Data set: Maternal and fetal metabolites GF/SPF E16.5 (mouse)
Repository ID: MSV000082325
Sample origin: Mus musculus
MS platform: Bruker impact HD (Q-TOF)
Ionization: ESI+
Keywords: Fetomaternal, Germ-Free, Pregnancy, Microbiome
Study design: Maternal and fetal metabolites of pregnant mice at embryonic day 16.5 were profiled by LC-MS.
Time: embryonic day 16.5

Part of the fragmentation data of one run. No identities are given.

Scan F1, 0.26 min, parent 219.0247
104.1066 233
136.9182 92
149.9887 66
150.9720 85
156.8847 158
158.8899 69
158.9171 95
158.9929 155
172.0215 53
172.9720 85
177.0068 62
180.9003 95
201.0820 43
219.0263 999

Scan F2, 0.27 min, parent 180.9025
103.0563 148
112.8940 419
120.0070 135
120.0647 187
138.9676 116
140.0022 122
156.9713 168
166.0606 180
180.9039 999

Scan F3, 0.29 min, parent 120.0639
84.0442 23
102.0547 292
120.0643 999

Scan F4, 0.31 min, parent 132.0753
86.0952 264
87.0985 7
90.0538 115
114.0647 6
132.0751 999

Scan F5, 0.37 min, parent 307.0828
84.0435 221
130.0485 999
131.0493 69
147.0026 64
153.0642 74
161.0145 113
165.0149 74
177.0322 81
179.0254 69
179.0463 81
207.0185 76
234.0575 76
235.0186 117
237.0303 76
257.1007 65
263.0133 76
270.0683 81
307.0815 284

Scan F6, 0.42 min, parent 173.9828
84.0433 87
90.9471 116
94.9465 138
107.0586 120
111.9831 94
113.9351 91
119.0184 142
128.9882 167
132.9567 519
133.9223 109
142.9521 283
146.9957 87
149.9320 91
150.9669 283
155.0618 116
155.9727 999
163.0452 102
173.9821 530

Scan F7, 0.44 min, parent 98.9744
89.0122 31
98.9741 999

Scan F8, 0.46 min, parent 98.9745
97.9889 54
98.9385 68
98.9734 999

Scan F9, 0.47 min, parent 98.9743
74.9744 33
98.9742 999

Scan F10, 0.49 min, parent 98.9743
97.9658 40
98.9737 999
99.0619 35

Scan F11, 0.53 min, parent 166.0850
84.9594 60
101.0041 110
102.9678 50
103.0533 107
107.0475 83
108.0639 123
119.0736 70
120.0787 999
124.0488 100
125.9890 127
131.0415 77
139.9834 137
143.9969 240
147.0678 103
147.8971 97
149.0445 70
151.0884 80
166.0830 719

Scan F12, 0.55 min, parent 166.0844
80.9636 68
82.0233 72
84.0770 52
84.9588 218
85.0164 65
103.0525 41
120.0797 999
121.0825 172
121.9919 39
131.0479 87
133.0312 65
142.0228 57
142.0414 76
142.9878 57
147.0109 48
149.0667 68
160.9622 44
166.0826 783
